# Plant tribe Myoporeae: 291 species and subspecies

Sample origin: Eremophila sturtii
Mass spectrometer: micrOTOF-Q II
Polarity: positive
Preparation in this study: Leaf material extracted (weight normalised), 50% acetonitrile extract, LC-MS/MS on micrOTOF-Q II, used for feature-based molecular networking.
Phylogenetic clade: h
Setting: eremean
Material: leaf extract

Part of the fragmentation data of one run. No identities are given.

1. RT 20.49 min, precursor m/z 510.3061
"m/z","INTENSITY %"
"187.154","7.0"
"192.032","7.8"
"205.158","9.7"
"231.133","24.6"
"233.149","15.9"
"262.177","100.0"
"263.181","12.4"
"264.184","10.5"
"273.145","9.0"
"279.185","9.5"

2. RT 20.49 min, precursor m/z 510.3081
"m/z","INTENSITY %"
"131.086","13.2"
"185.138","10.2"
"187.151","10.7"
"205.157","8.4"
"231.137","45.9"
"232.141","9.9"
"233.149","27.0"
"262.182","100.0"
"263.180","19.2"
"273.136","13.4"
"278.173","17.0"

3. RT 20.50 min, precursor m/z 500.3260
"m/z","INTENSITY %"
"122.106","5.1"
"147.117","7.3"
"159.117","9.2"
"187.151","23.3"
"205.164","10.6"
"215.141","16.0"
"233.153","100.0"
"234.158","15.7"
"481.295","5.2"
"483.300","8.4"

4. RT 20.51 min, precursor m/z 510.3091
"m/z","INTENSITY %"
"187.145","11.4"
"205.161","14.5"
"231.140","10.5"
"233.157","17.8"
"234.226","5.1"
"259.172","5.9"
"260.162","5.0"
"262.181","100.0"
"263.179","9.2"
"264.178","5.8"
"278.172","12.4"
"493.251","6.4"

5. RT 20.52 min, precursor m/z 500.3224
"m/z","INTENSITY %"
"109.100","5.2"
"187.149","31.2"
"188.148","7.6"
"189.160","7.5"
"205.159","9.6"
"215.144","13.2"
"231.136","4.5"
"233.155","100.0"
"234.153","15.7"
"251.149","5.2"
"435.367","4.7"
"465.313","5.2"
"482.283","6.3"

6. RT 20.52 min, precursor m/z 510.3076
"m/z","INTENSITY %"
"95.082","5.7"
"109.102","7.5"
"185.133","11.0"
"187.151","6.3"
"205.169","12.4"
"215.134","7.8"
"231.140","23.9"
"233.150","19.7"
"234.150","5.6"
"262.179","100.0"
"263.182","13.5"
"263.239","6.7"
"278.170","8.9"
"508.393","5.6"

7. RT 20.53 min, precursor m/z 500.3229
"m/z","INTENSITY %"
"187.145","25.7"
"205.163","12.4"
"215.138","29.0"
"216.150","6.3"
"231.154","10.6"
"232.129","5.6"
"233.155","100.0"
"233.230","6.1"
"234.161","23.8"
"249.156","6.9"
"251.186","5.2"
"252.173","5.3"
"436.292","5.1"
"482.325","5.2"

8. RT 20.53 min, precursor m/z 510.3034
"m/z","INTENSITY %"
"96.093","8.7"
"131.079","7.8"
"187.149","9.5"
"188.142","7.3"
"213.124","8.0"
"216.272","9.2"
"231.135","19.6"
"233.153","16.4"
"262.184","100.0"
"263.184","21.5"
"278.169","15.3"
"279.180","10.1"
"339.305","9.3"
"492.223","8.3"

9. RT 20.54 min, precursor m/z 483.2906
"m/z","INTENSITY %"
"145.101","7.8"
"147.118","7.4"
"163.111","6.5"
"177.093","5.9"
"187.147","41.8"
"188.151","5.1"
"189.163","9.5"
"205.156","17.7"
"213.128","8.7"
"215.143","29.0"
"216.148","6.6"
"231.134","5.8"
"233.155","100.0"
"234.160","19.3"

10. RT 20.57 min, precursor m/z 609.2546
"m/z","INTENSITY %"
"159.128","24.8"
"233.160","21.1"
"531.230","25.2"
"559.239","31.6"
"591.260","100.0"
"592.258","42.5"

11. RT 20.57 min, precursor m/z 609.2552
"m/z","INTENSITY %"
"460.450","14.3"
"522.221","16.7"
"531.239","17.2"
"559.240","20.4"
"577.263","15.4"
"591.256","100.0"
"592.258","53.3"

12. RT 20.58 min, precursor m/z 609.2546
"m/z","INTENSITY %"
"173.094","8.6"
"458.243","9.6"
"498.584","9.9"
"515.240","8.3"
"531.235","20.4"
"536.276","8.1"
"549.278","9.5"
"559.228","15.3"
"560.243","8.3"
"591.258","100.0"
"592.259","33.7"
"593.264","10.8"

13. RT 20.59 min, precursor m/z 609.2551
"m/z","INTENSITY %"
"367.829","5.3"
"515.240","7.1"
"531.241","19.6"
"550.249","11.0"
"559.202","6.1"
"559.270","8.3"
"577.235","5.5"
"584.048","6.6"
"591.256","100.0"
"592.262","34.5"
"592.337","16.9"

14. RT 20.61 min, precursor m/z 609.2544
"m/z","INTENSITY %"
"531.240","9.0"
"550.249","6.8"
"559.236","6.2"
"577.236","6.2"
"591.259","100.0"
"592.269","26.9"
"593.264","6.5"

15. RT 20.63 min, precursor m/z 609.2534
"m/z","INTENSITY %"
"531.238","10.1"
"559.233","9.8"
"591.258","100.0"
"592.266","33.9"
"593.252","5.1"

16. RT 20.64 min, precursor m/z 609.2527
"m/z","INTENSITY %"
"531.236","10.7"
"559.236","11.2"
"591.259","100.0"
"592.262","36.4"
"593.258","6.3"

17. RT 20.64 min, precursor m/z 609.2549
"m/z","INTENSITY %"
"531.237","11.7"
"550.246","5.0"
"559.234","9.0"
"591.260","100.0"
"592.258","34.8"

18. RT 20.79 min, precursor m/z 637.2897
"m/z","INTENSITY %"
"340.711","8.9"
"525.167","12.8"
"576.778","7.8"
"581.246","100.0"
"582.247","44.8"
"582.349","12.4"
"583.231","15.7"
"609.454","8.6"

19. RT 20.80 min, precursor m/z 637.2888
"m/z","INTENSITY %"
"393.094","10.4"
"525.195","9.9"
"526.187","6.6"
"581.238","100.0"
"582.249","57.5"
"583.245","7.5"

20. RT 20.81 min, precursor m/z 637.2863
"m/z","INTENSITY %"
"393.088","5.6"
"525.172","11.2"
"581.244","100.0"
"581.469","7.4"
"582.244","38.2"
"583.234","6.1"

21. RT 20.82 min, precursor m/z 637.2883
"m/z","INTENSITY %"
"133.104","4.8"
"393.087","5.0"
"525.184","12.8"
"581.237","100.0"
"582.248","27.7"
"582.352","5.5"

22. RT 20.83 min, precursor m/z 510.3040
"m/z","INTENSITY %"
"81.069","12.1"
"187.144","18.3"
"215.144","16.5"
"216.145","13.0"
"233.153","100.0"
"234.157","16.0"
"260.166","20.4"
"278.192","19.5"
"279.180","11.9"
"291.138","11.9"
"339.277","11.9"

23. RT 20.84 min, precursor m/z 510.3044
"m/z","INTENSITY %"
"131.080","8.1"
"187.144","12.7"
"215.142","31.2"
"216.150","8.1"
"231.151","8.4"
"233.155","100.0"
"234.142","9.5"
"278.174","52.8"
"279.171","11.4"
"339.337","11.5"
"508.312","9.0"

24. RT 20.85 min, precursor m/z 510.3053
"m/z","INTENSITY %"
"93.070","8.1"
"166.123","10.0"
"187.145","16.3"
"206.196","8.7"
"215.141","19.0"
"233.157","100.0"
"234.156","25.1"
"248.176","9.5"
"260.160","22.4"
"278.170","67.8"
"278.243","13.5"
"279.180","12.7"
"492.295","12.1"
"508.302","10.1"

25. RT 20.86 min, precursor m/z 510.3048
"m/z","INTENSITY %"
"145.113","6.5"
"147.110","6.9"
"187.147","14.6"
"197.164","6.4"
"215.144","28.7"
"216.144","8.0"
"233.154","100.0"
"234.156","31.2"
"260.161","13.5"
"260.200","8.3"
"278.177","44.5"

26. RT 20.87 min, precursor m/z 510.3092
"m/z","INTENSITY %"
"109.105","6.5"
"187.149","12.5"
"205.165","12.4"
"215.146","9.0"
"215.216","7.7"
"233.152","100.0"
"234.162","14.8"
"234.198","7.0"
"260.160","21.5"
"273.179","6.2"
"278.176","43.3"

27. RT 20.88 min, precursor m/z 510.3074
"m/z","INTENSITY %"
"145.098","6.2"
"177.089","6.4"
"187.146","19.9"
"188.168","6.4"
"215.141","31.5"
"233.154","100.0"
"233.219","6.0"
"234.157","13.5"
"260.164","21.4"
"261.149","6.4"
"278.170","28.5"
"278.247","6.6"
"279.194","7.7"

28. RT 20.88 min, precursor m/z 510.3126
"m/z","INTENSITY %"
"187.147","9.8"
"215.144","10.2"
"233.152","100.0"
"234.155","12.1"
"242.191","8.1"
"260.162","14.1"
"278.173","23.1"
"279.176","6.6"

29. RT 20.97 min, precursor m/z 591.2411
"m/z","INTENSITY %"
"576.357","100.0"

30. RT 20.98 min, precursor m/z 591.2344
"m/z","INTENSITY %"
"589.377","100.0"

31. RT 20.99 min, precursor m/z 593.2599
"m/z","INTENSITY %"
"591.255","100.0"

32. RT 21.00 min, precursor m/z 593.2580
"m/z","INTENSITY %"
"583.808","13.3"
"591.258","100.0"
"591.483","21.4"

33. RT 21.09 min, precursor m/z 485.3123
"m/z","INTENSITY %"
"161.129","8.5"
"187.145","18.1"
"189.162","17.7"
"201.159","7.9"
"207.172","10.6"
"213.126","65.4"
"214.129","15.6"
"215.142","56.1"
"216.152","22.4"
"219.176","8.1"
"231.150","11.3"
"233.153","100.0"
"234.152","10.4"
"235.166","17.1"

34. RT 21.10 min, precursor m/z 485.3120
"m/z","INTENSITY %"
"161.133","9.9"
"187.152","19.1"
"189.161","24.4"
"207.179","9.6"
"213.126","66.8"
"214.131","13.6"
"215.144","73.5"
"216.145","9.5"
"217.161","8.5"
"231.138","11.0"
"233.153","100.0"
"234.160","27.0"
"235.164","27.2"
"236.168","8.3"

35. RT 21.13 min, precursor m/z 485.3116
"m/z","INTENSITY %"
"149.131","6.0"
"161.133","11.2"
"187.149","21.9"
"189.164","12.8"
"201.166","5.5"
"207.173","9.7"
"213.128","44.9"
"214.128","8.9"
"215.143","56.6"
"216.148","9.3"
"231.140","7.9"
"233.153","100.0"
"234.156","16.0"
"235.168","17.6"

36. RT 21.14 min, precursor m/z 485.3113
"m/z","INTENSITY %"
"109.100","6.3"
"161.132","12.2"
"187.146","18.5"
"189.163","13.3"
"207.173","7.0"
"213.128","35.5"
"214.128","5.8"
"215.142","50.9"
"216.145","10.0"
"217.161","7.5"
"231.137","6.7"
"233.154","100.0"
"234.158","15.2"
"235.168","20.2"

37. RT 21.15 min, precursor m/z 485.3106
"m/z","INTENSITY %"
"109.100","4.3"
"161.133","19.6"
"187.149","16.7"
"188.153","3.6"
"189.163","13.8"
"207.174","4.8"
"213.127","23.1"
"215.142","43.5"
"216.146","8.3"
"217.158","9.3"
"233.153","100.0"
"234.157","15.5"
"235.169","22.2"
"251.165","4.2"

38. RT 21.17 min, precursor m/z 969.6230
"m/z","INTENSITY %"
"233.153","51.3"
"234.156","9.6"
"235.169","58.5"
"236.172","7.2"
"251.164","100.0"
"252.168","16.0"
"253.183","4.7"
"449.311","9.6"
"450.305","6.8"
"467.323","11.1"
"485.326","89.2"
"486.329","29.1"
"487.331","5.4"
"593.266","5.6"

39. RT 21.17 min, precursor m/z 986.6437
"m/z","INTENSITY %"
"233.155","13.6"
"234.166","3.1"
"235.166","13.5"
"236.183","3.0"
"251.164","23.3"
"252.166","7.2"
"449.258","3.3"
"467.318","4.9"
"485.326","100.0"
"486.331","39.9"
"486.513","3.0"
"487.338","4.2"
"502.343","5.2"
"504.994","3.6"

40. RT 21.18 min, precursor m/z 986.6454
"m/z","INTENSITY %"
"233.153","19.0"
"235.168","20.9"
"241.138","3.2"
"251.162","36.2"
"252.170","3.1"
"467.315","6.0"
"468.320","3.3"
"485.324","100.0"
"485.566","3.0"
"486.330","33.5"
"487.319","7.7"
"488.358","3.1"
"502.356","8.2"
"627.015","3.1"

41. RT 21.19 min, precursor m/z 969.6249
"m/z","INTENSITY %"
"233.154","52.5"
"234.164","8.4"
"235.169","54.3"
"236.177","12.7"
"251.163","100.0"
"252.163","9.4"
"253.181","10.6"
"449.305","12.2"
"467.318","10.5"
"468.326","5.8"
"485.328","80.1"
"486.330","23.0"
"487.328","8.7"
"593.292","6.7"

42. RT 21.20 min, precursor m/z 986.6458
"m/z","INTENSITY %"
"233.153","12.3"
"234.153","3.6"
"235.170","16.7"
"236.163","4.5"
"251.165","29.0"
"252.165","5.9"
"252.220","3.6"
"449.296","4.1"
"467.308","4.2"
"485.325","100.0"
"486.331","32.3"
"487.330","5.3"
"502.365","6.5"
"507.301","6.7"

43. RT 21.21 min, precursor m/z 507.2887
"m/z","INTENSITY %"
"82.077","28.3"
"257.151","100.0"
"269.087","25.0"
"273.147","64.2"
"274.143","35.4"
"309.914","23.1"

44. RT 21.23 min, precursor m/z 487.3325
"m/z","INTENSITY %"
"81.069","8.7"
"105.069","7.1"
"161.130","25.2"
"187.145","18.9"
"189.161","9.3"
"201.163","17.3"
"213.129","14.6"
"215.142","29.7"
"216.144","14.6"
"217.156","8.3"
"233.152","100.0"
"234.158","25.1"
"235.170","22.2"
"236.171","5.7"

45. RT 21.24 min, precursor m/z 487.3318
"m/z","INTENSITY %"
"145.100","8.7"
"161.136","17.2"
"162.134","6.6"
"187.148","18.1"
"188.155","7.3"
"201.166","22.4"
"213.125","7.2"
"215.146","24.2"
"216.143","8.4"
"217.157","7.2"
"219.173","7.0"
"233.155","100.0"
"234.157","23.2"
"235.168","19.6"

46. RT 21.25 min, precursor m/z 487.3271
"m/z","INTENSITY %"
"145.104","13.7"
"159.119","6.2"
"161.133","16.6"
"187.148","28.7"
"188.150","7.7"
"201.165","29.5"
"205.161","10.0"
"213.124","9.9"
"215.142","29.3"
"217.155","7.6"
"219.173","10.0"
"233.153","100.0"
"234.157","29.1"
"235.165","24.6"

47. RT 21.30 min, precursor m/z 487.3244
"m/z","INTENSITY %"
"145.102","40.0"
"161.133","33.7"
"163.112","7.7"
"187.152","30.2"
"201.164","77.9"
"202.166","19.1"
"205.161","17.7"
"215.141","19.8"
"216.153","8.9"
"219.173","15.8"
"233.153","100.0"
"234.155","21.2"
"235.162","16.3"
"236.171","7.5"

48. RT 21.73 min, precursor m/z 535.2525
"m/z","INTENSITY %"
"81.075","100.0"
"207.202","62.8"
"215.154","74.4"
"233.142","83.3"
"354.063","66.7"
"529.775","64.1"

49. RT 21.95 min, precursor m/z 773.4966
"m/z","INTENSITY %"
"147.113","4.8"
"259.209","15.2"
"260.201","9.5"
"261.217","5.0"
"294.784","4.7"
"333.234","18.5"
"335.261","23.1"
"593.458","6.5"
"611.467","100.0"
"611.659","6.6"
"612.466","36.3"
"613.482","8.9"
"755.509","6.3"
"756.533","5.1"

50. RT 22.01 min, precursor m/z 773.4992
"m/z","INTENSITY %"
"259.206","27.0"
"261.227","14.1"
"331.233","5.9"
"333.245","14.5"
"334.275","8.2"
"335.259","34.1"
"335.345","8.8"
"336.261","7.3"
"611.464","100.0"
"612.472","45.6"
"613.464","13.5"
"737.522","7.7"
"755.491","8.4"
"773.508","18.4"

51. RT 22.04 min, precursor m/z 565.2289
"m/z","INTENSITY %"
"161.138","81.0"
"341.311","100.0"
"416.269","98.4"
"433.163","92.0"
"491.316","77.8"
"503.243","90.5"
"504.251","88.9"
"521.257","92.0"

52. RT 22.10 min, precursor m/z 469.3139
"m/z","INTENSITY %"
"109.102","10.3"
"161.134","11.3"
"187.144","15.8"
"201.162","18.9"
"203.172","9.7"
"205.129","6.3"
"215.141","28.7"
"216.149","6.4"
"219.172","16.4"
"233.155","100.0"
"234.162","11.1"
"251.170","9.1"
"257.074","5.0"
"417.937","5.1"

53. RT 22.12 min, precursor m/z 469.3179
"m/z","INTENSITY %"
"81.067","9.8"
"145.096","6.5"
"161.131","10.7"
"177.096","5.3"
"187.149","17.9"
"201.163","18.3"
"202.157","7.9"
"203.177","5.3"
"215.144","29.3"
"216.138","7.7"
"219.175","13.5"
"233.154","100.0"
"234.159","12.5"
"251.163","5.5"

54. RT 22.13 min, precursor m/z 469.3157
"m/z","INTENSITY %"
"95.083","7.0"
"161.133","15.9"
"163.115","4.7"
"177.093","4.8"
"187.148","21.3"
"188.151","5.1"
"201.163","26.9"
"215.142","25.3"
"216.149","5.1"
"219.175","7.2"
"220.175","7.6"
"233.153","100.0"
"234.157","23.8"
"251.159","7.1"

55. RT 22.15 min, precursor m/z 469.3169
"m/z","INTENSITY %"
"109.100","10.2"
"119.081","6.5"
"137.074","9.0"
"145.104","8.7"
"177.092","15.6"
"187.147","17.5"
"197.134","8.5"
"201.161","17.1"
"202.169","6.4"
"215.143","46.5"
"219.177","11.3"
"233.153","100.0"
"234.161","17.4"
"251.161","12.1"

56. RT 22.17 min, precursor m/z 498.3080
"m/z","INTENSITY %"
"115.116","25.6"
"220.169","69.0"
"233.148","35.2"
"247.147","23.7"
"266.175","100.0"
"452.332","26.0"

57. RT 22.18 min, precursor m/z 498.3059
"m/z","INTENSITY %"
"187.145","14.6"
"202.174","12.7"
"220.175","28.5"
"233.157","9.8"
"266.178","100.0"
"267.173","9.8"

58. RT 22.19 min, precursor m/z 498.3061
"m/z","INTENSITY %"
"135.127","9.4"
"145.099","11.3"
"187.144","11.1"
"220.170","41.5"
"233.155","15.7"
"266.174","100.0"
"267.181","14.1"
"452.399","10.2"

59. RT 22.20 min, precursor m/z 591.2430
"m/z","INTENSITY %"
"313.265","100.0"
"531.224","89.5"

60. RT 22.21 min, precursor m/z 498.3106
"m/z","INTENSITY %"
"95.082","11.2"
"147.126","10.4"
"205.145","10.1"
"220.170","36.0"
"221.168","19.3"
"233.166","12.2"
"248.149","13.7"
"249.208","12.0"
"266.175","100.0"
"267.188","12.6"
